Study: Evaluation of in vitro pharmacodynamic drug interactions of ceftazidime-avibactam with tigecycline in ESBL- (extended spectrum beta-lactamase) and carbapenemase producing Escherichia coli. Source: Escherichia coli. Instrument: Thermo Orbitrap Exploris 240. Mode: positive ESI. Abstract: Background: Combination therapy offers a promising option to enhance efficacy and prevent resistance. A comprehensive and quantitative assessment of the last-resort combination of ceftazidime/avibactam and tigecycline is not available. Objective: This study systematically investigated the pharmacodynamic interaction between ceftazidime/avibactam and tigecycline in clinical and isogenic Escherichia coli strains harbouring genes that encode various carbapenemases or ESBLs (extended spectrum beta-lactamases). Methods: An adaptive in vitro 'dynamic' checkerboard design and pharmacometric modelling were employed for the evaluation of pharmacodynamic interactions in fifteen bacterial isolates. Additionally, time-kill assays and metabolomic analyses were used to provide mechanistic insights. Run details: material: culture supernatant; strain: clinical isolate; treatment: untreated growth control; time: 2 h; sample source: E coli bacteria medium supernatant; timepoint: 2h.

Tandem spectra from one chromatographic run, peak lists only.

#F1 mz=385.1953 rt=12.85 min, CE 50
S >25%: 228.418, 70.065. M 5-25%: 75.476.

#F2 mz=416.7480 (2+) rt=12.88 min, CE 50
S >25%: 228.425, 173.128. M 5-25%: 486.270, 418.387, 289.627, 241.130, 228.395, 143.199, 129.103, 115.086.

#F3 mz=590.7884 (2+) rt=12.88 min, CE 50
S >25%: 957.398, 780.909, 711.711, 680.483, 648.506, 632.310, 551.186, 465.419, 327.807, 228.412.

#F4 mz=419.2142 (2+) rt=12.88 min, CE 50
S >25%: 683.344, 525.109, 426.210, 228.424, 127.087, 96.422.

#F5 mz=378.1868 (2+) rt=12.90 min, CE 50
S >25%: 228.425, 217.118. M 5-25%: 444.060, 312.447, 228.394, 170.853, 140.577, 82.990.

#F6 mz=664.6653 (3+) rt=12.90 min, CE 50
S >25%: 807.781, 649.668, 414.044, 374.458, 228.452, 228.398, 228.270.

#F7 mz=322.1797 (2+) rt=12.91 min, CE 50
S >25%: 228.435, 228.403, 82.065, 70.065. M 5-25%: 535.314, 243.836, 176.436, 137.454, 94.730, 84.080.

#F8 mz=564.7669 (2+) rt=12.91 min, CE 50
S >25%: 228.425. M 5-25%: 980.663, 731.587, 447.048, 228.394, 207.137, 187.107.

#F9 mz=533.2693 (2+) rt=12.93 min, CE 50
S >25%: 228.423. M 5-25%: 715.726, 450.893, 166.322, 121.867.

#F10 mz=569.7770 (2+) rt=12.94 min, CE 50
S >25%: 228.425. M 5-25%: 1037.230, 200.947, 167.172, 152.761, 147.922, 119.694, 119.391.

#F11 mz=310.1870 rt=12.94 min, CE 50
S >25%: 111.100, 111.075, 110.096, 110.071, 85.084, 84.081, 70.065, 58.065.

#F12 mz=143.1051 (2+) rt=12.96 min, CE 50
S >25%: 243.329, 230.108, 228.417, 95.302, 86.097, 78.566, 70.086, 63.851, 62.088, 50.802.

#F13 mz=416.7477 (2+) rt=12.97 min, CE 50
S >25%: 803.820, 298.841, 228.420.

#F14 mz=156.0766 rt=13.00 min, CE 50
S >25%: 110.071. M 5-25%: 156.077, 95.061, 93.045, 83.060.

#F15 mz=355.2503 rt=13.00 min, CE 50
S >25%: 228.417. W <5%: 272.439, 240.740, 223.735, 143.398, 122.858, 119.171, 101.061, 60.611.

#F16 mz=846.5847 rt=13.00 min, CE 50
S >25%: 228.431, 228.399. M 5-25%: 221.234, 94.960.

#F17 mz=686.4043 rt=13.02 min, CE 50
S >25%: 387.072, 338.184, 211.948, 178.889.

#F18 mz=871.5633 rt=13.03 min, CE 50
S >25%: 811.900, 191.773, 187.053, 98.967.

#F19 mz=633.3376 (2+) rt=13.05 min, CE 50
S >25%: 1032.374, 228.431, 228.399, 221.953. M 5-25%: 191.104.

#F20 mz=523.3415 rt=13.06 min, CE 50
S >25%: 228.417, 175.119. M 5-25%: 440.992, 234.724, 71.740, 63.972.

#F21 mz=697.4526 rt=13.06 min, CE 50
S >25%: 484.241, 374.305, 223.150, 175.119.

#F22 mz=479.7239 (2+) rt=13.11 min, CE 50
S >25%: 228.417. M 5-25%: 501.535, 500.496, 408.510, 274.652, 242.321. W <5%: 206.139.

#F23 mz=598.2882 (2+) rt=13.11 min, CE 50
S >25%: 228.410. M 5-25%: 968.188, 816.867, 767.998, 428.201, 171.077.

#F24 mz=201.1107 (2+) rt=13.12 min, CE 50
S >25%: 228.423, 70.065. M 5-25%: 192.745, 187.583, 175.118, 116.070, 73.454. W <5%: 277.196, 210.663.

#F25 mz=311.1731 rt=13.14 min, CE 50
S >25%: 85.084, 84.081. W <5%: 129.102, 56.049.

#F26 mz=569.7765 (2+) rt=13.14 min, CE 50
S >25%: 1059.759, 628.267, 523.072, 372.228, 228.431, 228.383, 228.331, 171.077, 127.087.

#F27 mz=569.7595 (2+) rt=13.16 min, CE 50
S >25%: 895.404, 852.301, 283.086, 228.436, 228.407, 171.075, 143.082, 137.050.

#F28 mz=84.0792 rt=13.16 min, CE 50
S >25%: 84.081, 56.049. W <5%: 58.767, 47.564, 43.186.

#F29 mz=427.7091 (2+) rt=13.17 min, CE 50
S >25%: 228.418. M 5-25%: 668.345, 198.098, 159.079, 102.055.

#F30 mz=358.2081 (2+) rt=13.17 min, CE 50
S >25%: 358.208, 244.166, 228.426, 147.113, 129.103, 127.086, 84.081. M 5-25%: 346.717, 204.081, 130.087.
